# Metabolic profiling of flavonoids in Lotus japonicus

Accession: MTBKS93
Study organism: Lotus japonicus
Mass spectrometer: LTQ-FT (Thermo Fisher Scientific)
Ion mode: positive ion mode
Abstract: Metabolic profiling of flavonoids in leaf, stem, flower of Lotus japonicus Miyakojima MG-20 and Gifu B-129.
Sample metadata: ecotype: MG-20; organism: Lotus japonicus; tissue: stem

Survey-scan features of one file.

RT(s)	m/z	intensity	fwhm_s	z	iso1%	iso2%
442	610.2716	9.7e3	130	-	-	-
442	332.0464	8.9e3	23	-	-	-
442	814.9643	5.0e3	19	-	-	-
446	1104.7070	1.4e4	70	-	-	-
446	306.9974	8.2e3	27	-	-	-
446	499.1141	6.8e3	34	-	-	-
446	207.1591	5.7e3	158	-	-	-
449	1125.6430	1.9e4	238	-	-	-
449	795.3822	9.5e3	27	-	-	-
449	1174.7873	5.8e3	38	-	-	-
449	551.3356	4.9e3	19	-	-	-
453	515.0923	1.1e4	38	-	-	-
453	360.1447	4.3e3	46	-	-	-
457	304.6408	1.7e4	62	-	-	-
457	1120.7303	1.5e4	154	-	-	-
457	1123.7423	6.0e3	179	-	-	-
457	381.0358	5.3e3	78	-	-	-
457	381.0745	4.3e3	27	-	-	-
457	818.9172	4.0e3	31	-	-	-
461	294.2640	2.1e4	57	-	-	-
461	1118.6793	7.9e3	46	-	-	-
461	203.0935	3.9e3	42	-	-	-
465	559.3623	7.1e3	131	-	-	-
465	252.2169	5.1e3	83	-	-	-
465	1146.7117	4.3e3	47	-	-	-
472	378.0305	1.5e4	86	-	-	-
472	825.3926	1.1e4	23	-	-	-
472	374.8969	6.9e3	59	-	-	-
472	361.0535	5.6e3	28	-	-	-
476	551.3435	4.8e3	31	-	-	-
476	1141.6108	4.6e3	19	-	-	-
476	374.5678	4.2e3	36	-	-	-
476	378.0708	4.0e3	35	-	-	-
480	340.1241	1.0e4	31	-	-	-
484	570.3281	1.4e4	58	-	-	-
484	1119.6827	6.1e3	90	-	-	-
488	266.2326	2.1e4	94	-	-	-
488	294.2639	1.6e4	72	-	-	-
492	250.2094	8.5e3	36	-	-	-
508	287.1619	9.6e3	72	-	-	-
508	559.8641	5.2e3	84	-	-	-
508	379.8817	3.9e3	86	-	-	-
512	1127.6915	8.9e3	184	-	-	-
512	1103.6594	7.9e3	67	-	-	-
516	562.8367	1.1e4	143	-	-	-
516	287.1579	3.4e3	32	-	-	-
520	570.3262	1.6e4	184	-	-	-
520	235.1804	1.5e4	20	-	-	-
520	224.1857	7.4e3	116	-	-	-
520	540.6128	6.9e3	83	3	110	-
520	405.7092	4.7e3	60	-	-	-
524	266.2325	2.1e4	24	-	-	-
524	821.9081	6.9e3	99	-	-	-
524	563.3418	3.3e3	28	-	-	-
532	324.2070	4.5e3	72	-	-	-
536	280.9199	5.4e3	135	-	-	-
536	305.1424	5.0e3	97	-	-	-
540	550.8409	7.6e3	36	2	48	-
540	280.9218	4.2e3	108	-	-	-
540	1139.5759	4.2e3	56	-	-	-
540	1126.6402	4.2e3	32	-	-	-
544	378.0303	1.3e4	36	-	-	-
544	374.8914	7.7e3	40	-	-	-
548	266.2325	2.5e4	28	-	-	-
548	561.8597	4.0e3	52	-	-	-
552	1101.6272	5.2e3	36	-	-	-
552	280.9157	2.8e3	40	-	-	-
556	235.1804	1.6e4	44	-	-	-
556	570.8287	1.3e4	112	-	-	-
560	374.9029	3.0e3	36	-	-	-
564	609.2590	4.7e3	16	-	-	-
568	294.2639	1.6e4	36	-	-	-
568	376.0334	1.3e4	28	-	-	-
568	573.0980	9.3e3	109	-	-	-
568	1119.6831	5.5e3	60	-	-	-
572	287.1620	1.1e4	53	-	-	-
581	215.0162	9.8e3	24	-	-	-
581	324.2070	5.0e3	28	-	-	-
585	612.8194	8.0e3	48	-	-	-
585	821.9076	7.6e3	38	-	-	-
592	617.0877	2.0e4	28	-	-	-
592	615.0205	5.6e3	15	-	-	-
596	230.9892	1.3e4	21	-	-	-
596	367.2297	5.7e3	86	-	-	-
600	360.1500	1.2e4	81	-	-	-
600	250.2093	8.9e3	85	-	-	-
603	203.0939	4.5e3	248	-	-	-
606	235.1805	2.3e4	34	-	-	-
606	637.0174	1.6e4	36	-	-	-
606	294.2638	1.4e4	28	-	-	-
606	307.5197	1.1e4	24	-	-	-
606	557.1202	8.8e3	71	-	-	-
606	551.3436	6.5e3	18	-	-	-
606	367.2352	4.3e3	63	-	-	-
606	202.0172	3.6e3	15	-	-	-
609	409.0194	2.6e4	40	-	-	-
609	550.8491	2.6e4	94	-	-	-
609	438.9806	2.2e4	43	-	-	-
609	256.0427	1.9e4	15	-	-	-
609	611.2876	1.9e4	31	-	-	-
